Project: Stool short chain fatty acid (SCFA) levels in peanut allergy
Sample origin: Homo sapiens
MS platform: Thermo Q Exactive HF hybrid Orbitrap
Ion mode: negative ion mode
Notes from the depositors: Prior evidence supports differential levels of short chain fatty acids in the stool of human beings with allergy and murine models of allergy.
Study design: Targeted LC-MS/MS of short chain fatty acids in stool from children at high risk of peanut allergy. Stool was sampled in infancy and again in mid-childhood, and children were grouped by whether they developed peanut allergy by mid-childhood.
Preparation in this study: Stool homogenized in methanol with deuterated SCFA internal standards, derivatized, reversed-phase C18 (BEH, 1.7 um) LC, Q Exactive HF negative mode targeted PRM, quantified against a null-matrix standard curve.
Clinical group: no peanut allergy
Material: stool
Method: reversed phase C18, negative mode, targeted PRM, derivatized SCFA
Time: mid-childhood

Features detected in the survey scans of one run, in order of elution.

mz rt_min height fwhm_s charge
228.052 7.79 2.9e4 24 -
277.095 7.79 2.9e4 2 -
227.057 7.79 2.9e4 3 -
236.094 7.79 2.7e4 4 -
199.083 7.79 2.7e4 6 -
326.101 7.79 2.6e4 5 -
205.109 7.79 2.6e4 13 -
284.115 7.79 2.5e4 2 -
367.128 7.79 2.5e4 3 -
302.137 7.79 2.5e4 3 -
369.143 7.79 2.4e4 4 -
352.128 7.79 2.4e4 3 -
215.034 7.79 2.4e4 12 -
249.063 7.79 2.3e4 1 -
305.127 7.79 2.3e4 3 -
294.953 7.79 2.2e4 5 -
293.116 7.79 2.2e4 2 -
332.112 7.79 2.2e4 3 -
251.069 7.79 2.0e4 2 -
202.082 7.79 2.0e4 3 -
279.121 7.79 1.9e4 3 -
187.098 7.79 2.2e4 3 -
233.115 7.79 2.0e4 2 -
311.138 7.80 2.5e4 9 -
291.008 7.81 3.0e4 38 -
235.944 7.81 1.9e4 5 -
240.911 7.81 2.6e4 6 -
299.919 7.81 2.4e4 9 -
187.039 7.81 2.1e4 3 -
232.935 7.81 1.8e4 3 -
216.937 7.82 2.6e4 3 -
304.914 7.82 2.4e4 3 -
208.934 7.82 2.2e4 5 -
191.946 7.82 2.0e4 6 -
294.870 7.82 1.5e4 4 -
236.929 7.83 3.3e4 3 -
277.095 7.83 2.8e4 2 -
255.110 7.83 2.8e4 5 -
240.074 7.83 2.3e4 4 -
333.122 7.83 2.2e4 5 -
272.127 7.83 2.1e4 4 -
290.101 7.83 2.1e4 2 -
171.102 7.83 2.7e4 23 -
365.884 7.83 1.6e4 2 -
227.894 7.84 3.5e4 14 -
209.833 7.84 2.2e4 4 -
185.068 7.85 1.7e4 2 -
167.036 7.85 2.5e4 9 -
237.930 7.85 1.7e4 2 -
195.810 7.86 4.4e4 10 -
199.805 7.86 2.9e4 4 -
288.937 7.86 2.1e4 4 -
215.868 7.86 2.1e4 3 -
154.942 7.87 2.5e4 7 -
163.098 7.87 1.9e4 2 -
150.030 7.88 3.9e4 5 -
354.132 7.88 3.7e4 12 -
317.101 7.88 3.6e4 12 -
153.049 7.88 3.5e4 21 -
241.073 7.88 3.5e4 12 -
251.069 7.88 3.5e4 4 -
263.079 7.88 3.4e4 6 -
182.093 7.88 3.4e4 6 -
254.069 7.88 3.4e4 5 -
156.077 7.88 3.3e4 32 -
320.127 7.88 3.3e4 6 -
159.056 7.88 3.2e4 4 -
353.148 7.88 3.2e4 16 -
205.109 7.88 3.2e4 8 -
333.132 7.88 3.2e4 4 -
317.137 7.88 3.1e4 16 -
365.148 7.88 3.1e4 3 -
170.035 7.88 3.0e4 5 -
281.080 7.88 3.0e4 10 -
318.132 7.88 2.9e4 2 -
200.082 7.88 2.9e4 2 -
227.057 7.88 2.9e4 2 -
346.127 7.88 2.8e4 2 -
151.025 7.88 2.8e4 3 -
191.076 7.88 2.8e4 4 -
266.079 7.88 2.7e4 4 -
332.112 7.88 2.5e4 3 -
229.109 7.88 2.3e4 3 -
236.929 7.88 4.3e4 5 -
191.946 7.88 2.0e4 3 -
199.083 7.89 3.5e4 9 -
251.090 7.89 2.9e4 3 -
284.116 7.89 2.4e4 10 -
326.101 7.90 2.5e4 14 -
304.914 7.90 2.2e4 3 -
343.127 7.91 2.8e4 3 -
348.133 7.91 2.1e4 2 -
291.085 7.91 2.3e4 3 -
336.122 7.91 3.5e4 12 -
366.143 7.91 2.4e4 6 -
336.133 7.91 2.3e4 2 -
272.127 7.91 2.3e4 2 -
215.076 7.92 2.8e4 2 -
187.098 7.92 2.8e4 1 -
174.050 7.92 2.7e4 4 -
333.122 7.92 2.7e4 5 -
227.057 7.92 2.6e4 2 -
154.040 7.92 2.5e4 3 -
322.117 7.92 2.5e4 4 -
291.111 7.92 2.4e4 6 -
180.957 7.92 2.4e4 21 -
294.954 7.92 2.3e4 8 -
196.885 7.92 1.9e4 10 -
182.988 7.93 2.6e4 10 -
208.934 7.93 2.2e4 7 -
265.926 7.94 4.7e4 5 -
178.050 7.94 2.5e4 12 -
163.025 7.94 2.8e4 3 -
180.088 7.94 2.4e4 3 -
236.115 7.95 3.7e4 25 -
228.052 7.95 3.6e4 22 -
241.121 7.95 3.6e4 21 -
333.132 7.95 3.1e4 4 -
174.025 7.95 3.0e4 25 -
302.137 7.95 3.0e4 6 -
236.094 7.95 2.9e4 1 -
269.090 7.95 2.8e4 16 -
156.031 7.95 2.8e4 7 -
240.074 7.95 2.7e4 4 -
277.094 7.95 2.6e4 5 -
170.943 7.95 2.5e4 14 -
188.067 7.95 2.5e4 2 -
290.101 7.95 2.5e4 3 -
233.115 7.95 2.4e4 16 -
213.055 7.95 2.4e4 2 -
371.901 7.95 3.0e4 11 -
304.914 7.95 2.2e4 6 -
232.935 7.95 1.7e4 2 -
215.034 7.95 2.2e4 4 -
251.995 7.95 2.2e4 1 -
225.055 7.96 2.8e4 14 -
302.182 7.96 3.1e4 4 -
187.039 7.97 1.9e4 2 -
336.133 7.97 2.3e4 2 -
346.127 7.98 2.2e4 8 -
332.112 7.98 2.1e4 2 -
231.063 7.98 2.0e4 2 -
236.929 7.98 3.4e4 5 -
171.040 7.98 2.0e4 2 -
154.040 7.98 1.9e4 1 -
225.796 7.99 2.0e4 2 -
238.932 8.00 2.7e4 12 -
227.057 8.01 2.7e4 4 -
266.105 8.01 2.5e4 3 -
215.034 8.01 2.3e4 9 -
300.110 8.01 2.2e4 2 -
152.925 8.01 2.5e4 14 -
320.127 8.01 1.9e4 2 -
151.025 8.02 3.2e4 10 -
191.076 8.02 2.7e4 8 -
318.132 8.02 2.5e4 5 -
263.079 8.02 2.5e4 7 -
276.074 8.02 2.2e4 3 -
185.067 8.02 2.0e4 4 -
250.103 8.03 2.8e4 4 -
187.006 8.03 2.8e4 23 -
174.030 8.04 4.6e4 19 -
353.148 8.04 3.5e4 4 -
276.100 8.04 3.4e4 6 -
282.100 8.04 3.3e4 4 -
296.090 8.04 3.3e4 12 -
221.079 8.04 3.1e4 35 -
304.117 8.04 3.1e4 3 -
365.148 8.04 3.1e4 3 -
259.084 8.04 3.0e4 27 -
236.094 8.04 2.9e4 4 -
261.074 8.04 2.8e4 14 -
291.111 8.04 2.7e4 5 -
159.056 8.04 2.7e4 14 -
215.077 8.04 2.5e4 8 -
154.942 8.04 2.4e4 11 -
200.083 8.04 2.4e4 3 -
305.127 8.04 2.4e4 7 -
199.099 8.04 2.9e4 3 -
216.078 8.04 2.8e4 4 -
322.117 8.04 2.8e4 4 -
183.077 8.04 2.7e4 4 -
333.122 8.04 2.6e4 6 -
187.099 8.04 2.6e4 4 -
180.088 8.04 2.2e4 4 -
201.113 8.06 4.1e4 9 -
152.925 8.06 2.2e4 5 -
195.810 8.07 2.8e4 2 -
208.934 8.07 2.1e4 5 -
378.919 8.07 1.8e4 2 -
187.073 8.08 4.6e4 2 -
299.919 8.08 2.1e4 2 -
227.057 8.09 2.3e4 2 -
186.929 8.09 1.9e4 2 -
167.020 8.09 1.8e4 2 -
286.084 8.09 2.7e4 3 -
238.932 8.09 2.6e4 8 -
191.946 8.09 2.1e4 2 -
202.082 8.10 2.6e4 2 -
174.886 8.10 2.2e4 5 -
290.126 8.10 2.9e4 16 -
156.031 8.10 2.6e4 8 -
318.132 8.10 2.3e4 2 -
251.995 8.10 1.8e4 2 -
187.039 8.10 2.4e4 6 -
206.972 8.11 2.5e4 4 -
378.919 8.12 1.5e4 3 -
154.918 8.12 2.4e4 7 -
189.931 8.12 2.2e4 6 -
266.105 8.13 3.0e4 5 -
251.090 8.13 2.5e4 7 -
170.944 8.13 2.3e4 7 -
195.810 8.13 3.3e4 4 -
197.923 8.13 2.3e4 6 -
300.110 8.14 2.4e4 5 -
365.148 8.14 2.4e4 4 -
213.055 8.14 2.4e4 2 -
228.099 8.14 3.5e4 19 -
177.066 8.14 3.0e4 16 -
213.063 8.14 2.9e4 13 -
241.882 8.14 2.7e4 8 -
182.093 8.14 2.6e4 5 -
225.796 8.15 2.8e4 7 -
304.914 8.15 2.8e4 6 -
208.934 8.15 1.9e4 3 -
232.120 8.16 3.7e4 29 -
187.098 8.16 3.3e4 10 -
218.057 8.16 3.0e4 10 -
276.992 8.16 2.5e4 4 -
236.926 8.16 2.1e4 3 -
336.122 8.18 4.1e4 15 -
305.127 8.18 3.7e4 8 -
261.074 8.18 3.6e4 2 -
281.080 8.18 2.9e4 3 -
174.030 8.18 4.4e4 5 -
165.030 8.18 4.1e4 19 -
249.111 8.18 3.9e4 12 -
224.058 8.18 3.8e4 8 -
279.111 8.18 3.8e4 38 -
276.100 8.18 3.6e4 12 -
254.090 8.18 3.6e4 24 -
282.100 8.18 3.4e4 10 -
327.121 8.18 3.4e4 23 -
354.132 8.18 3.4e4 12 -
236.115 8.18 3.1e4 10 -
341.148 8.18 3.1e4 5 -
254.069 8.18 3.1e4 17 -
171.040 8.18 3.1e4 6 -
333.122 8.18 3.0e4 8 -
320.127 8.18 2.9e4 3 -
159.056 8.18 2.9e4 1 -
241.073 8.18 2.9e4 11 -
284.115 8.18 2.8e4 4 -
170.035 8.18 2.7e4 3 -
332.112 8.18 2.7e4 7 -
306.121 8.19 4.4e4 11 -
161.056 8.19 4.2e4 23 -
199.083 8.19 4.1e4 9 -
191.076 8.19 3.9e4 14 -
175.098 8.19 3.8e4 24 -
172.072 8.19 3.6e4 4 -
153.049 8.19 3.5e4 7 -
346.127 8.19 3.2e4 10 -
240.074 8.19 3.0e4 4 -
215.076 8.19 3.0e4 5 -
259.084 8.19 3.0e4 10 -
352.117 8.19 2.9e4 3 -
269.090 8.19 2.8e4 5 -
179.046 8.20 4.1e4 9 -
228.125 8.20 4.0e4 4 -
291.111 8.20 3.4e4 7 -
343.128 8.20 2.9e4 19 -
206.972 8.20 2.9e4 9 -
271.132 8.21 4.2e4 9 -
198.067 8.21 3.4e4 3 -
265.121 8.21 2.5e4 7 -
241.120 8.22 4.7e4 3 -
290.090 8.22 4.6e4 13 -
241.102 8.22 4.4e4 2 -
180.052 8.22 4.2e4 17 -
310.124 8.22 3.8e4 4 -
355.128 8.22 3.8e4 14 -
182.093 8.22 3.5e4 6 -
336.133 8.22 3.3e4 10 -
311.138 8.22 3.1e4 15 -
221.087 8.22 3.0e4 4 -
236.094 8.22 2.9e4 6 -
185.067 8.22 2.6e4 4 -
268.105 8.22 3.5e4 30 -
296.144 8.22 2.9e4 3 -
186.051 8.23 4.7e4 11 -
295.131 8.23 2.8e4 4 -
228.114 8.24 3.2e4 5 -
197.807 8.25 3.9e4 4 -
238.932 8.25 3.1e4 3 -
275.919 8.25 3.5e4 3 -
226.918 8.26 2.8e4 4 -
152.924 8.26 2.5e4 2 -
291.007 8.26 2.5e4 3 -
261.074 8.27 3.4e4 2 -
271.131 8.27 3.1e4 3 -
260.916 8.28 3.1e4 5 -
213.054 8.28 2.8e4 7 -
298.142 8.28 3.4e4 3 -
228.052 8.28 3.3e4 2 -
163.027 8.28 2.3e4 3 -
154.918 8.29 2.6e4 6 -
185.067 8.29 3.2e4 3 -
311.101 8.29 2.9e4 2 -
254.090 8.29 4.2e4 5 -
310.116 8.29 4.2e4 2 -
186.043 8.29 3.3e4 12 -
199.039 8.30 3.9e4 27 -
352.128 8.30 2.8e4 3 -
215.077 8.30 3.3e4 4 -
254.060 8.30 2.2e4 2 -
236.929 8.31 3.7e4 20 -
276.992 8.31 2.6e4 5 -
304.116 8.31 4.7e4 12 -
343.127 8.31 4.6e4 11 -
269.090 8.31 4.5e4 9 -
187.098 8.31 4.4e4 3 -
326.101 8.31 4.3e4 9 -
221.087 8.31 4.3e4 3 -
344.111 8.31 4.3e4 3 -
336.133 8.31 4.0e4 4 -
336.122 8.31 4.0e4 3 -
266.105 8.31 4.0e4 5 -
358.127 8.31 3.8e4 3 -
346.127 8.31 3.8e4 3 -
233.087 8.31 3.7e4 12 -
357.143 8.31 3.7e4 5 -
308.998 8.31 3.5e4 10 -
198.042 8.31 3.5e4 3 -
215.034 8.31 3.3e4 4 -
266.080 8.31 3.3e4 2 -
188.067 8.31 3.2e4 3 -
187.039 8.31 3.2e4 12 -
225.055 8.32 4.5e4 24 -
257.133 8.32 3.7e4 11 -
199.098 8.32 3.1e4 5 -
290.101 8.33 4.0e4 6 -
199.083 8.33 3.7e4 3 -
241.102 8.33 3.4e4 3 -
327.033 8.33 4.7e4 13 -
226.170 8.33 3.5e4 2 -
284.115 8.34 3.6e4 2 -
195.977 8.34 4.1e4 42 -
471.089 8.34 3.1e4 3 -
341.148 8.35 3.9e4 3 -
212.983 8.35 3.8e4 7 -
177.066 8.35 3.3e4 2 -
291.007 8.35 3.1e4 7 -
241.050 8.36 4.5e4 48 -
186.043 8.36 4.3e4 4 -
290.076 8.36 4.3e4 4 -
320.127 8.36 3.9e4 8 -
318.132 8.36 3.7e4 7 -
266.080 8.36 3.5e4 4 -
277.095 8.36 3.1e4 10 -
251.069 8.36 2.9e4 5 -
213.063 8.36 4.5e4 18 -
189.061 8.36 3.9e4 8 -
302.137 8.36 3.8e4 3 -
260.090 8.36 3.8e4 3 -
366.143 8.36 3.8e4 5 -
151.025 8.36 3.7e4 3 -
279.085 8.36 3.5e4 3 -
291.085 8.36 3.2e4 1 -
349.117 8.36 3.1e4 6 -
329.137 8.36 2.9e4 4 -
321.132 8.36 2.8e4 2 -
236.929 8.37 3.7e4 4 -
178.948 8.37 3.6e4 15 -
458.144 8.37 3.4e4 3 -
208.109 8.37 3.3e4 5 -
156.031 8.37 3.2e4 7 -
180.899 8.37 2.9e4 4 -
185.067 8.37 2.5e4 3 -
295.131 8.38 2.9e4 6 -
182.093 8.38 2.8e4 5 -
251.090 8.38 3.1e4 3 -
296.100 8.38 3.0e4 5 -
305.127 8.38 2.6e4 3 -
191.019 8.40 3.1e4 12 -
172.072 8.41 2.9e4 4 -
151.025 8.41 2.9e4 4 -
305.137 8.41 2.8e4 4 -
358.127 8.41 2.7e4 4 -
260.916 8.43 3.2e4 4 -
228.160 8.43 3.0e4 4 -
272.127 8.44 3.7e4 33 -
284.115 8.44 3.5e4 7 -
177.066 8.44 3.0e4 7 -
209.058 8.44 2.9e4 4 -
198.067 8.44 2.9e4 2 -
199.083 8.44 2.8e4 7 -
381.143 8.44 2.8e4 6 -
329.137 8.44 2.7e4 3 -
326.101 8.44 2.6e4 3 -
